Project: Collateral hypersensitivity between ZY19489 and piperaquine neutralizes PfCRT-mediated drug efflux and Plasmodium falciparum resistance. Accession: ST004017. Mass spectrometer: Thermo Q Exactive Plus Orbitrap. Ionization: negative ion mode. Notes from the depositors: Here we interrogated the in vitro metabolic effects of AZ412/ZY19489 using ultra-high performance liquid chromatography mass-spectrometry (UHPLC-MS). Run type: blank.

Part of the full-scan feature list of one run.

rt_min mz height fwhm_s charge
19.80 345.233 6.6e4 5 -
19.80 419.257 6.3e4 5 -
19.80 290.214 5.5e4 5 -
19.81 403.275 4.2e5 5 1
19.81 514.373 1.6e5 5 -
19.81 346.204 1.3e5 7 -
19.81 321.256 9.6e4 39 -
19.81 386.329 8.3e4 5 -
19.81 320.188 5.4e4 17 -
19.81 627.534 5.4e4 3 -
19.81 354.285 5.3e4 6 -
19.81 304.193 4.9e4 3 -
19.82 543.364 3.4e5 5 1
19.82 427.319 3.2e5 6 1
19.82 486.306 2.9e5 4 -
19.82 265.182 2.3e5 5 -
19.82 542.368 2.1e5 5 -
19.82 372.277 2.0e5 5 -
19.82 662.587 1.5e5 5 1
19.82 342.266 1.4e5 7 -
19.82 457.292 1.2e5 4 -
19.82 396.241 1.1e5 21 -
19.82 329.209 9.7e4 5 -
19.82 356.318 8.6e4 13 -
19.82 481.349 8.4e4 13 -
19.82 340.234 6.7e4 4 -
19.82 389.319 6.1e4 4 -
19.82 333.220 5.9e4 8 -
19.82 430.294 5.9e4 3 -
19.82 469.330 5.1e4 7 -
19.83 439.355 4.8e5 9 1
19.83 421.272 4.3e5 6 1
19.83 311.235 2.6e5 17 -
19.83 410.256 1.9e5 47 -
19.83 351.225 1.8e5 5 -
19.83 352.270 1.5e5 6 -
19.83 321.196 1.1e5 11 -
19.83 374.276 1.0e5 6 -
19.83 413.275 1.0e5 6 -
19.83 375.251 9.0e4 9 -
19.83 417.254 8.2e4 14 -
19.83 283.192 7.3e4 14 -
19.83 478.302 6.4e4 2 -
19.83 277.193 5.7e4 20 -
19.83 494.362 5.5e4 4 -
19.84 523.413 1.6e5 12 1
19.84 290.190 7.1e4 3 -
19.84 608.539 6.5e4 2 -
19.84 481.366 6.2e4 3 -
19.84 251.166 5.8e4 3 -
19.84 311.199 5.7e4 3 -
19.84 410.275 5.1e4 5 -
19.85 314.235 3.2e5 6 1
19.85 557.492 2.9e5 4 1
19.85 525.393 2.8e5 5 1
19.85 250.182 1.4e5 6 -
19.85 553.424 9.1e4 5 -
19.85 579.474 8.1e4 2 -
19.85 626.430 7.4e4 3 -
19.85 545.381 6.8e4 5 -
19.85 461.304 6.7e4 15 -
19.85 321.292 6.4e4 2 -
19.85 366.249 5.3e4 15 -
19.86 566.456 3.7e5 4 1
19.86 485.398 2.5e5 4 -
19.86 530.419 1.9e5 4 -
19.86 373.236 1.7e5 6 -
19.86 544.435 1.4e5 4 -
19.86 600.462 9.0e4 4 -
19.86 540.403 8.9e4 4 -
19.86 319.240 6.9e4 5 -
19.86 376.215 6.6e4 13 -
19.86 443.351 6.5e4 7 -
19.86 454.302 6.0e4 2 -
19.86 370.172 5.4e4 2 -
19.87 281.224 4.1e5 6 1
19.87 483.344 3.7e5 4 1
19.87 514.424 3.2e5 4 1
19.87 503.408 2.1e5 4 -
19.87 501.393 1.6e5 5 -
19.87 584.467 1.5e5 5 -
19.87 583.435 1.2e5 5 -
19.87 529.387 1.2e5 5 -
19.87 542.419 1.0e5 4 -
19.87 499.377 9.9e4 5 -
19.87 598.446 9.6e4 4 -
19.87 581.419 8.9e4 4 -
19.87 554.419 8.7e4 4 -
19.87 624.462 8.4e4 3 -
19.87 628.566 7.3e4 3 -
19.87 516.403 7.1e4 4 -
19.87 544.398 6.9e4 2 -
19.87 405.209 6.6e4 3 -
19.87 580.435 6.5e4 5 -
19.87 508.377 6.3e4 4 -
19.87 694.577 4.9e4 3 -
19.88 256.193 4.9e5 12 -
19.88 401.259 4.2e5 5 1
19.88 350.218 3.8e5 5 1
19.88 334.209 3.5e5 5 -
19.88 511.377 2.7e5 5 1
19.88 365.282 2.1e5 6 -
19.88 459.346 2.0e5 4 -
19.88 389.304 1.8e5 5 -
19.88 596.467 1.8e5 5 -
19.88 349.222 1.8e5 5 -
19.88 497.398 1.3e5 7 -
19.88 324.256 1.1e5 16 -
19.88 582.451 1.1e5 7 -
19.88 449.175 1.0e5 11 -
19.88 531.403 9.7e4 7 -
19.88 480.382 9.5e4 3 -
19.88 556.435 9.1e4 4 -
19.88 562.453 9.0e4 3 -
19.88 390.230 8.7e4 17 -
19.88 364.194 8.2e4 3 -
19.88 428.124 7.7e4 2 -
19.88 411.361 7.7e4 13 -
19.88 510.393 7.1e4 3 -
19.88 551.408 6.9e4 5 -
19.88 570.451 6.9e4 3 -
19.88 540.440 6.9e4 5 -
19.88 408.201 6.9e4 2 -
19.88 406.206 6.9e4 3 -
19.88 421.249 6.8e4 11 -
19.88 495.382 6.8e4 4 -
19.88 494.398 6.7e4 8 -
19.88 347.212 6.6e4 3 -
19.88 528.404 6.2e4 3 -
19.88 276.055 5.9e4 3 -
19.88 389.223 5.6e4 3 -
19.88 429.254 5.6e4 3 -
19.88 407.205 5.4e4 2 -
19.88 480.419 5.1e4 14 -
19.89 513.393 3.9e5 6 1
19.89 332.188 3.6e5 9 1
19.89 515.408 1.7e5 5 -
19.89 471.363 1.6e5 6 -
19.89 510.429 1.4e5 3 -
19.89 426.324 1.4e5 5 -
19.89 269.132 1.2e5 4 -
19.89 568.434 1.1e5 5 -
19.89 539.408 9.5e4 6 -
19.89 496.414 7.9e4 7 -
19.89 283.112 6.3e4 8 -
19.89 663.342 5.7e4 3 -
19.90 586.482 9.1e4 3 -
19.90 564.440 8.3e4 4 -
19.90 509.398 5.7e4 5 -
19.90 487.413 2.7e5 4 1
19.90 483.382 2.4e5 5 1
19.90 369.314 1.7e5 9 -
19.90 567.440 1.6e5 6 -
19.90 400.319 7.6e4 5 -
19.90 472.385 6.0e4 6 -
19.91 663.369 2.5e5 3 1
19.91 263.166 2.1e5 5 -
19.92 256.229 4.0e5 6 1
19.92 292.206 1.8e5 6 -
19.92 712.495 1.5e5 6 1
19.92 795.533 1.1e5 3 -
19.92 517.131 7.9e4 3 -
19.92 455.278 7.1e4 9 -
19.92 309.256 5.4e4 3 -
19.92 636.498 5.3e4 3 -
19.92 638.514 5.3e4 3 -
19.92 472.290 4.8e4 7 -
19.92 441.372 4.8e4 5 -
19.93 612.333 3.2e5 5 1
19.93 831.389 2.9e5 4 1
19.93 561.144 2.3e5 5 -
19.93 355.169 2.3e5 5 -
19.93 471.382 2.2e5 12 -
19.93 385.180 2.2e5 5 -
19.93 473.232 1.9e5 5 1
19.93 345.241 1.9e5 23 -
19.93 569.130 1.5e5 5 -
19.93 753.449 1.4e5 5 1
19.93 448.175 1.3e5 4 -
19.93 499.190 9.8e4 4 -
19.93 378.197 9.3e4 5 -
19.93 386.241 8.3e4 4 -
19.93 498.194 8.3e4 3 -
19.93 457.218 7.8e4 5 -
19.93 539.445 7.8e4 3 -
19.93 433.272 7.2e4 63 -
19.93 767.465 6.0e4 3 -
19.93 738.438 5.7e4 2 -
19.93 432.181 5.6e4 2 -
19.93 535.413 5.5e4 3 -
19.93 415.229 5.3e4 3 -
19.93 359.265 5.2e4 5 -
19.94 279.209 4.1e5 8 1
19.94 617.456 4.1e5 4 1
19.94 308.224 2.7e5 12 1
19.94 364.212 2.1e5 5 -
19.94 527.204 1.5e5 5 -
19.94 509.361 9.6e4 9 -
19.94 771.367 7.8e4 3 -
19.94 416.226 6.6e4 4 -
19.94 294.203 6.3e4 3 -
19.94 650.477 6.2e4 6 -
19.94 271.192 6.1e4 3 -
19.94 561.393 5.8e4 5 -
19.95 320.182 8.8e4 7 -
19.96 619.472 1.2e5 5 -
19.96 474.372 8.6e4 5 -
19.96 555.440 8.4e4 3 -
19.96 634.482 7.3e4 5 -
19.96 276.161 6.5e4 7 -
19.96 335.243 5.1e4 6 -
19.96 465.371 4.8e4 8 -
19.97 308.201 3.0e5 5 -
19.97 374.230 1.2e5 6 -
19.97 336.196 1.2e5 6 -
19.97 321.227 1.1e5 8 -
19.97 404.222 1.0e5 6 -
19.97 310.198 9.7e4 4 -
19.97 414.230 9.6e4 5 -
19.97 334.204 8.4e4 65 -
19.97 374.235 7.3e4 6 -
19.97 450.307 6.8e4 5 -
19.97 410.293 6.6e4 14 -
19.97 413.234 6.1e4 3 -
19.97 347.257 6.0e4 3 -
19.97 407.251 5.9e4 7 -
19.97 264.161 5.3e4 6 -
19.98 321.220 4.7e5 5 1
19.98 457.403 4.5e5 18 1
19.98 397.272 4.5e5 28 -
19.98 479.387 3.9e5 5 1
19.98 372.233 3.2e5 7 -
19.98 437.304 3.0e5 34 1
19.98 379.262 2.2e5 18 1
19.98 387.288 1.6e5 46 -
19.98 400.328 1.5e5 15 -
19.98 647.346 1.4e5 5 -
19.98 357.197 1.2e5 4 -
19.98 472.414 8.0e4 12 -
19.98 257.196 7.4e4 11 -
19.98 365.319 5.9e4 2 -
19.98 346.225 5.9e4 8 -
19.98 431.314 5.8e4 11 -
19.98 362.218 5.7e4 4 -
19.98 394.280 5.3e4 9 -
20.00 392.246 2.2e5 9 1
20.00 383.330 2.1e5 6 1
20.00 330.209 1.5e5 6 -
20.00 307.204 1.4e5 6 -
20.00 525.429 9.6e4 19 -
20.00 420.297 6.5e4 21 -
20.00 413.340 6.4e4 19 -
20.00 477.299 6.0e4 45 -
20.00 414.262 5.5e4 3 -
20.00 392.229 5.3e4 3 -
20.00 415.239 5.2e4 3 -
20.00 426.288 5.1e4 5 -
20.00 289.186 4.9e4 11 -
20.01 403.275 3.5e5 7 -
20.01 252.198 2.7e5 7 -
20.01 306.209 2.3e5 6 -
20.01 439.283 1.5e5 10 -
20.01 405.272 1.0e5 6 -
20.01 452.340 8.9e4 10 -
20.01 366.314 6.2e4 2 -
20.01 464.323 6.0e4 6 -
20.01 440.323 5.9e4 24 -
20.01 329.218 5.7e4 4 -
20.02 378.230 2.1e5 9 -
20.02 318.209 1.6e5 9 -
20.02 331.240 1.1e5 7 -
20.02 413.199 7.2e4 3 -
20.02 331.217 7.1e4 8 -
20.02 527.445 5.9e4 8 -
20.03 357.314 3.2e5 7 1
20.03 409.273 2.9e5 21 1
20.03 370.261 2.9e5 20 1
20.03 385.309 2.2e5 6 -
20.03 295.240 1.7e5 9 -
20.03 375.243 1.4e5 14 -
20.03 356.282 1.4e5 6 -
20.03 385.228 8.1e4 31 -
20.03 367.298 8.0e4 29 -
20.03 451.173 6.1e4 3 -
20.03 304.193 6.0e4 22 -
20.03 460.208 5.8e4 2 -
20.04 359.212 2.7e5 6 -
20.04 291.161 1.7e5 9 -
20.04 400.291 1.5e5 15 -
20.04 403.262 1.2e5 13 -
20.04 361.209 8.9e4 4 -
20.04 430.302 7.5e4 16 -
20.04 403.245 6.7e4 2 -
20.04 298.240 6.7e4 20 -
20.04 441.408 6.5e4 7 -
20.04 399.305 5.6e4 6 -
20.04 442.330 5.3e4 7 -
20.04 424.328 5.3e4 6 -
20.04 495.309 5.1e4 5 -
20.04 419.331 5.0e4 3 -
20.04 339.238 4.8e4 4 -
20.05 283.240 2.9e5 6 -
20.05 353.319 1.0e5 7 -
20.05 418.262 5.5e4 8 -
20.05 467.387 5.3e4 6 -
20.06 422.257 9.6e4 9 -
20.06 386.293 9.3e4 6 -
20.06 290.177 7.4e4 12 -
20.06 494.398 6.3e4 5 -
20.07 484.377 3.9e5 6 1
20.07 362.235 2.2e5 6 -
20.07 319.217 2.2e5 6 -
20.07 398.212 1.1e5 6 -
20.07 253.193 9.9e4 9 -
20.07 350.283 8.8e4 5 -
20.07 321.214 7.1e4 3 -
20.07 309.256 6.5e4 8 -
20.07 385.345 6.4e4 5 -
20.07 470.362 6.2e4 9 -
20.07 416.278 5.9e4 6 -
20.07 394.309 5.6e4 3 -
20.07 301.222 5.1e4 6 -
20.07 424.356 4.9e4 2 -
20.08 408.277 2.9e5 6 1
20.08 489.215 2.9e5 6 1
20.08 527.435 2.3e5 4 1
20.08 490.367 1.2e5 5 -
20.08 293.144 9.9e4 6 -
20.08 405.291 9.6e4 6 -
20.08 417.277 9.4e4 44 -
20.08 438.246 6.3e4 2 -
20.08 397.231 5.4e4 3 -
20.08 264.211 5.3e4 2 -
20.08 439.242 5.2e4 3 -
20.08 408.260 5.2e4 3 -
20.09 250.146 2.2e5 9 -
20.09 318.906 2.1e5 5 -
20.09 316.909 1.8e5 4 -
20.09 474.881 1.2e5 5 -
20.09 434.866 1.1e5 4 -
20.09 362.247 5.2e4 13 -
20.10 432.869 4.4e5 5 -
20.10 492.891 4.0e5 5 1
20.10 464.852 3.4e5 5 -
20.10 466.849 3.2e5 5 -
20.10 441.299 3.0e5 9 1
20.10 470.398 1.7e5 7 1
20.10 468.846 1.6e5 5 -
20.10 333.196 1.5e5 6 -
20.10 462.855 1.4e5 5 -
20.10 279.234 1.4e5 13 -
20.10 318.230 1.1e5 5 -
20.10 460.333 1.0e5 6 -
20.10 476.878 9.5e4 4 -
20.10 320.903 9.3e4 4 -
20.10 393.272 8.3e4 16 -
20.10 302.191 8.2e4 5 -
20.10 472.884 7.0e4 2 -
20.10 431.324 6.3e4 3 -
20.10 360.220 6.1e4 37 -
20.10 413.276 6.0e4 9 -
20.10 343.225 5.9e4 5 -
20.11 425.340 4.0e5 8 1
20.11 441.371 1.7e5 6 -
20.11 429.327 1.7e5 6 -
20.11 635.551 8.2e4 5 -
20.11 548.445 8.1e4 4 -
20.11 393.350 7.9e4 6 -
20.11 392.278 7.5e4 11 -
20.11 364.262 6.8e4 6 -
20.11 554.492 6.2e4 13 -
20.11 366.278 6.1e4 9 -
20.11 531.365 5.2e4 3 -
20.11 491.871 5.1e4 2 -
20.12 354.266 3.8e5 7 1
20.12 451.283 1.4e5 33 -
20.12 389.253 1.1e5 3 -
20.12 346.242 9.5e4 4 -
20.12 255.198 8.5e4 20 -
20.12 307.042 8.3e4 37 -
20.12 410.304 7.3e4 14 -
20.12 294.172 6.3e4 14 -
20.12 387.252 4.9e4 4 -
20.13 404.282 4.1e5 5 1
20.13 347.235 3.5e5 6 1
20.13 265.182 2.8e5 5 -
20.13 515.333 2.5e5 5 -
20.13 477.354 2.2e5 6 -
20.13 390.249 2.1e5 5 -
20.13 334.181 1.5e5 7 -
20.13 476.358 1.1e5 6 -
20.13 514.337 9.9e4 5 -
20.13 344.225 8.2e4 17 -
20.13 447.289 8.1e4 58 -
20.13 486.429 7.0e4 6 -
20.13 264.035 6.8e4 35 -
20.13 484.414 6.2e4 5 -
20.13 390.267 6.0e4 3 -
20.13 361.228 5.8e4 6 -
20.13 492.382 5.4e4 3 -
